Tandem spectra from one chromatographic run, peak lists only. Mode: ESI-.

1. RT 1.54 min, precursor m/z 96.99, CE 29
strong (>30%): 96.61
weak (<5%): 52.80

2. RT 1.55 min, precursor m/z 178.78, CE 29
strong (>30%): 88.74 133.01 134.89 142.88 160.89
medium (5-30%): 86.70 112.91 118.73 130.98 134.15

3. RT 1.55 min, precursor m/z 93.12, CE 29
strong (>30%): 92.80
weak (<5%): 73.88 76.89

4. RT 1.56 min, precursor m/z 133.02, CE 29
strong (>30%): 132.89
weak (<5%): 114.93

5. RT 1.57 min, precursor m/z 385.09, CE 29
strong (>30%): 223.02

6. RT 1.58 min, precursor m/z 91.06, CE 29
strong (>30%): 90.81
weak (<5%): 71.88 72.95 76.92 89.01

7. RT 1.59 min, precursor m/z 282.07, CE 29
strong (>30%): 149.92
medium (5-30%): 150.97
weak (<5%): 132.91

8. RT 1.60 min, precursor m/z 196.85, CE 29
strong (>30%): 61.80

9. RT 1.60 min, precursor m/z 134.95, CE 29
strong (>30%): 133.91
medium (5-30%): 134.92

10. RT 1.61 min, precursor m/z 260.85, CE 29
strong (>30%): 174.95 217.17
medium (5-30%): 216.55

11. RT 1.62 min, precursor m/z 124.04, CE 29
strong (>30%): 61.72 79.61
medium (5-30%): 104.81 123.71
weak (<5%): 59.62 103.92 105.92

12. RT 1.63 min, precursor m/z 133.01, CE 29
strong (>30%): 132.83
weak (<5%): 114.85

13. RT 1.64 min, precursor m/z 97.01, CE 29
strong (>30%): 96.87
weak (<5%): 52.73

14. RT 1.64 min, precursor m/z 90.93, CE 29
strong (>30%): 90.74
weak (<5%): 58.95

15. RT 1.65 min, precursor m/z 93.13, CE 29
strong (>30%): 92.80
weak (<5%): 61.91

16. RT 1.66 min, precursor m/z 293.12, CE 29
strong (>30%): 130.81
medium (5-30%): 100.86 112.93 131.97 173.03
weak (<5%): 118.96 142.83 249.17

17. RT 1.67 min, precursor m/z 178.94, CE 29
strong (>30%): 88.77 132.84 134.73 142.97 160.93
medium (5-30%): 86.73 112.69 118.90 130.69 133.91

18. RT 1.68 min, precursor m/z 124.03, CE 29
strong (>30%): 61.64 79.64
medium (5-30%): 79.02 104.77 123.82
weak (<5%): 91.90 104.08

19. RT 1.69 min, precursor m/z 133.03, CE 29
strong (>30%): 132.86
weak (<5%): 114.85

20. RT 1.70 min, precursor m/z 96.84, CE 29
strong (>30%): 96.75
weak (<5%): 52.76

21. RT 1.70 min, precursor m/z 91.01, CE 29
strong (>30%): 90.76
weak (<5%): 58.95 60.92

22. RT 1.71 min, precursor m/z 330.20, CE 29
strong (>30%): 312.13
medium (5-30%): 313.12

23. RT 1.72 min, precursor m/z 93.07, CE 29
strong (>30%): 92.70
weak (<5%): 61.90 72.93 73.87 89.94

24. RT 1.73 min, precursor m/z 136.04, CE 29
strong (>30%): 135.92
weak (<5%): 90.63 105.93 116.90

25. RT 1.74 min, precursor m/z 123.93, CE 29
strong (>30%): 61.88 79.56
medium (5-30%): 61.24 104.91 105.78 123.79
weak (<5%): 59.75 92.89 103.77

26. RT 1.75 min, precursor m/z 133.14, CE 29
strong (>30%): 132.95
weak (<5%): 114.83

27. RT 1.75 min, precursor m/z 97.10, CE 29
strong (>30%): 52.67

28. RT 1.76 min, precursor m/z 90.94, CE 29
strong (>30%): 90.61
medium (5-30%): 89.69

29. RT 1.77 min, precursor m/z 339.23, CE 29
strong (>30%): 206.98
medium (5-30%): 160.84 207.95
weak (<5%): 100.76 112.96 130.85 148.89

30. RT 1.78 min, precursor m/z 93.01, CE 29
strong (>30%): 92.77
weak (<5%): 61.94 72.89

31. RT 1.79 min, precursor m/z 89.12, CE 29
strong (>30%): 88.75
weak (<5%): 74.60

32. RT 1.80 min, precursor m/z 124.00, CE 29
strong (>30%): 61.65 79.62
medium (5-30%): 104.90 123.86
weak (<5%): 91.76 103.88

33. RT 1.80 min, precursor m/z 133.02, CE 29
strong (>30%): 132.93
weak (<5%): 114.81

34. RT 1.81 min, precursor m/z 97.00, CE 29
strong (>30%): 96.75
weak (<5%): 52.73

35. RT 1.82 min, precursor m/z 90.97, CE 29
strong (>30%): 90.75
weak (<5%): 70.92 72.95 76.03 76.90

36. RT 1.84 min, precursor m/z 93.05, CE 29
strong (>30%): 92.74
weak (<5%): 91.67

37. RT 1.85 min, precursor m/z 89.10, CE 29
strong (>30%): 88.78
weak (<5%): 60.93 74.79

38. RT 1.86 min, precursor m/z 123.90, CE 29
strong (>30%): 61.63 79.52
medium (5-30%): 104.92 123.84
weak (<5%): 103.98

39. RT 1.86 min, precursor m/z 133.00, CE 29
strong (>30%): 132.98
weak (<5%): 114.81

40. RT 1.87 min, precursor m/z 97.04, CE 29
strong (>30%): 96.72
weak (<5%): 52.56

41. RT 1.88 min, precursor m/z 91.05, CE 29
strong (>30%): 90.65
weak (<5%): 58.90 72.96 88.91

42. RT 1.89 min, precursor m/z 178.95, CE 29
strong (>30%): 88.80 118.81 134.76 142.75 160.80
medium (5-30%): 112.57 130.80 132.95 134.03 148.85

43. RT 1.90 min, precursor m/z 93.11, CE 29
strong (>30%): 92.74
weak (<5%): 91.68

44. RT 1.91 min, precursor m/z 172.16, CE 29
strong (>30%): 153.02 153.98 172.05
weak (<5%): 72.86 155.09

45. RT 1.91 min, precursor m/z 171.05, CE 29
strong (>30%): 152.87 153.93 171.03
medium (5-30%): 151.94
weak (<5%): 71.79 72.75

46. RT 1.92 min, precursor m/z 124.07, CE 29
strong (>30%): 61.61 79.74
medium (5-30%): 79.09 103.89 104.94 123.92
weak (<5%): 78.26

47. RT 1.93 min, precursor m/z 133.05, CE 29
strong (>30%): 132.92
weak (<5%): 114.88

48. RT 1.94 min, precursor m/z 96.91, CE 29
strong (>30%): 96.72
weak (<5%): 52.63

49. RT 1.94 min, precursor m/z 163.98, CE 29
strong (>30%): 146.93 163.96
weak (<5%): 71.87

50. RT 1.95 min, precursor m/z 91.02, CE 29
strong (>30%): 90.84
weak (<5%): 58.91

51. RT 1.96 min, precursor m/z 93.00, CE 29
strong (>30%): 92.80
medium (5-30%): 91.90

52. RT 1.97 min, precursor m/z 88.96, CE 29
strong (>30%): 88.79
weak (<5%): 58.91 74.87

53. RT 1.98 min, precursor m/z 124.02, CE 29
strong (>30%): 61.65 79.81
medium (5-30%): 79.10 104.83 123.71
weak (<5%): 59.82 91.75 103.88 105.83

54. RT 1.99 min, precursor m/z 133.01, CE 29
strong (>30%): 132.86
weak (<5%): 114.90

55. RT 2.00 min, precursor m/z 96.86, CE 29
strong (>30%): 96.70
weak (<5%): 52.66

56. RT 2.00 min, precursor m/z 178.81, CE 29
strong (>30%): 134.83 142.78 160.91
medium (5-30%): 86.75 88.64 106.79 112.88 118.81 130.86 132.97

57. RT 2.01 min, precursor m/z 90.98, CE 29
strong (>30%): 90.68
weak (<5%): 71.99

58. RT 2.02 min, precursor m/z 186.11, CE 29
strong (>30%): 124.93
medium (5-30%): 126.04 166.89 169.00 185.93
weak (<5%): 123.93 140.96 146.92 147.96 167.83

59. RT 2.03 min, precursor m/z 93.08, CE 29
strong (>30%): 92.76
weak (<5%): 91.83

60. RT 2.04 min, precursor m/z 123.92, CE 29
strong (>30%): 61.69 79.70 123.79
medium (5-30%): 79.01 103.81 104.77
weak (<5%): 92.86 105.85

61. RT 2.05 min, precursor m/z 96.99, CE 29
strong (>30%): 96.74
weak (<5%): 52.69

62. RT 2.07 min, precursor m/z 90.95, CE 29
strong (>30%): 90.76
weak (<5%): 70.90 73.00 89.01

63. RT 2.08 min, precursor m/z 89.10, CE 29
strong (>30%): 88.73
weak (<5%): 70.96

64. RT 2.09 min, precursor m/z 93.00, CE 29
strong (>30%): 92.71
weak (<5%): 61.94

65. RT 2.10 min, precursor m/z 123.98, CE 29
strong (>30%): 61.67 79.68
medium (5-30%): 104.81 123.76
weak (<5%): 78.15 91.74 103.80

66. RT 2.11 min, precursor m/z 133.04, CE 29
strong (>30%): 132.85
weak (<5%): 88.92 114.83

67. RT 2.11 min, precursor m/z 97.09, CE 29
strong (>30%): 96.74
weak (<5%): 52.57

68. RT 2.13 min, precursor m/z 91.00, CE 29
strong (>30%): 90.76
weak (<5%): 89.03

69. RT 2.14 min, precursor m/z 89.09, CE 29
strong (>30%): 88.83
weak (<5%): 74.83 75.96

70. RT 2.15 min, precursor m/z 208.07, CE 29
strong (>30%): 163.88
medium (5-30%): 119.96 121.07 146.00 190.05 208.01
weak (<5%): 118.98 144.91 189.02

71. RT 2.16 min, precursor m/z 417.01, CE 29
strong (>30%): 208.02

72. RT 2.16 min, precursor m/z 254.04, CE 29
strong (>30%): 208.16
medium (5-30%): 207.11
weak (<5%): 234.95

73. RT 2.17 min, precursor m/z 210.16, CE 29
strong (>30%): 164.96
medium (5-30%): 119.91 120.95 121.97 146.02 146.90 164.02 190.97
weak (<5%): 165.91 190.05

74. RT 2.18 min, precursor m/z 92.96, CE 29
strong (>30%): 92.78
medium (5-30%): 91.86

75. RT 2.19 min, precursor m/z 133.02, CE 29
strong (>30%): 132.93
weak (<5%): 114.92

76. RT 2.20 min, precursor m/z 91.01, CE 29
strong (>30%): 90.80
medium (5-30%): 89.95

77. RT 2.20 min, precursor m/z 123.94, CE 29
strong (>30%): 61.63 79.61 123.86
medium (5-30%): 104.67
weak (<5%): 59.78 77.62 91.78 103.93 105.92

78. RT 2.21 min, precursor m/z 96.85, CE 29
strong (>30%): 96.65
weak (<5%): 52.57

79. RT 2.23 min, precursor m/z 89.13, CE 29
strong (>30%): 75.96
medium (5-30%): 74.02

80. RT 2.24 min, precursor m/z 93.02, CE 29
strong (>30%): 92.81
weak (<5%): 61.89

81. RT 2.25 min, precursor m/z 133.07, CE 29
strong (>30%): 132.95
weak (<5%): 114.91

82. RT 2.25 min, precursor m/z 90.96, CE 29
strong (>30%): 90.75
weak (<5%): 88.86

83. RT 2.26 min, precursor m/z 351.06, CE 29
strong (>30%): 249.07 333.12
medium (5-30%): 112.89 174.98 231.03 250.13 267.18 334.18
weak (<5%): 156.77 192.91

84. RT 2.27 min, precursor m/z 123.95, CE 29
strong (>30%): 61.67 79.56
medium (5-30%): 78.92 103.88 105.00 123.87
weak (<5%): 59.85 92.82 105.86

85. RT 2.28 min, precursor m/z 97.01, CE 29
strong (>30%): 96.66
weak (<5%): 52.78

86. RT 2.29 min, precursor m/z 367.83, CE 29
strong (>30%): 178.77 350.01
medium (5-30%): 250.59
weak (<5%): 118.94 160.83 324.19

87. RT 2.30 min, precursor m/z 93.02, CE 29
strong (>30%): 92.72
weak (<5%): 72.93

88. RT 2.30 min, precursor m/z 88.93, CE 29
strong (>30%): 88.81
weak (<5%): 74.82

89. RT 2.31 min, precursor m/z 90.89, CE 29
strong (>30%): 90.74
weak (<5%): 72.88 76.91 89.24

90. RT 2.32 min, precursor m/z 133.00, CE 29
strong (>30%): 132.82
weak (<5%): 60.89 88.98 90.93 102.00 104.86 114.84 118.88

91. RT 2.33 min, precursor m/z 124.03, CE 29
strong (>30%): 61.66 79.77
medium (5-30%): 79.06 105.03 123.81
weak (<5%): 92.90 103.94

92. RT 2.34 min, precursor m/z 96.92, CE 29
strong (>30%): 96.80
weak (<5%): 52.66

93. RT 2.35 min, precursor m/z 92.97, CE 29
strong (>30%): 92.76
weak (<5%): 60.93 73.90

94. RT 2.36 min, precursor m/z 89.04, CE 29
strong (>30%): 88.72
weak (<5%): 70.90

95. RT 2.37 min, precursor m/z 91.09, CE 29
strong (>30%): 90.76
weak (<5%): 71.02 71.96 89.02

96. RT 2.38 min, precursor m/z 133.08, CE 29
strong (>30%): 132.86
weak (<5%): 88.90 114.76

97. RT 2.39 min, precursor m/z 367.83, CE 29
strong (>30%): 349.98
medium (5-30%): 178.91

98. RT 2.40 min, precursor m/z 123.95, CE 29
strong (>30%): 61.79 79.60
medium (5-30%): 104.94 123.76
weak (<5%): 59.77 91.85 92.78 104.17

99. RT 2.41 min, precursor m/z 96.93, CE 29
strong (>30%): 96.72
weak (<5%): 52.76

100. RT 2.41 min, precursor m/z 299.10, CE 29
strong (>30%): 88.74 112.85 118.89 142.93 160.94 178.96
medium (5-30%): 100.88 124.89 130.88 148.87

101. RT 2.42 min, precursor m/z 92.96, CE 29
strong (>30%): 92.83
weak (<5%): 59.96 72.92

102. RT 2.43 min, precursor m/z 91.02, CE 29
strong (>30%): 90.79
medium (5-30%): 89.94

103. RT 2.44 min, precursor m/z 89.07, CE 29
strong (>30%): 88.79
weak (<5%): 58.99 74.76

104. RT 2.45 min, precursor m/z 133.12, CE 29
strong (>30%): 132.91
weak (<5%): 114.86

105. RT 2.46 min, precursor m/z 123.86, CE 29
strong (>30%): 61.76 79.66
medium (5-30%): 104.92 123.86
weak (<5%): 78.62 91.83

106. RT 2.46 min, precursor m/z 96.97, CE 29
strong (>30%): 96.65
weak (<5%): 52.71 66.88

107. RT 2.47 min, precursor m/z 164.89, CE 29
strong (>30%): 78.69 101.84 120.91 136.76 146.98 148.95 165.08
medium (5-30%): 73.87 100.80 135.88

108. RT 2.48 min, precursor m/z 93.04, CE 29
strong (>30%): 92.70
weak (<5%): 60.69

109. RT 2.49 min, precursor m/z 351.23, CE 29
strong (>30%): 249.03
medium (5-30%): 112.82 230.91 250.01 333.17
weak (<5%): 174.77 267.08 334.26

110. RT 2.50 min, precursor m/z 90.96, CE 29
strong (>30%): 90.73
medium (5-30%): 90.05

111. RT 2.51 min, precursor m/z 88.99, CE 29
strong (>30%): 88.78
weak (<5%): 58.98

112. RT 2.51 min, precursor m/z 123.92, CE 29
strong (>30%): 61.65 79.47
medium (5-30%): 104.89 123.84
weak (<5%): 91.74 104.01

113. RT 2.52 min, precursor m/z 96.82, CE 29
strong (>30%): 96.66
weak (<5%): 52.67

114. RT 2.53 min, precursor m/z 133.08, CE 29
strong (>30%): 132.97
weak (<5%): 100.92 114.93

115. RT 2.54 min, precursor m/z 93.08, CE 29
strong (>30%): 92.84
weak (<5%): 73.89

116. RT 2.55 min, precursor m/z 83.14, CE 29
strong (>30%): 82.85
weak (<5%): 82.02

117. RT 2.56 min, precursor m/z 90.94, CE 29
strong (>30%): 90.79
weak (<5%): 76.93

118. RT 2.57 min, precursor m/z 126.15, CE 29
strong (>30%): 125.97
medium (5-30%): 125.15

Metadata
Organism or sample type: Nicotiana tabacum
This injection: material: leaf; strain: White Burley; method: LC-MS negative ion mode, Thermo LTQ
Dataset: M-CMV infected Nicotiana tabacum
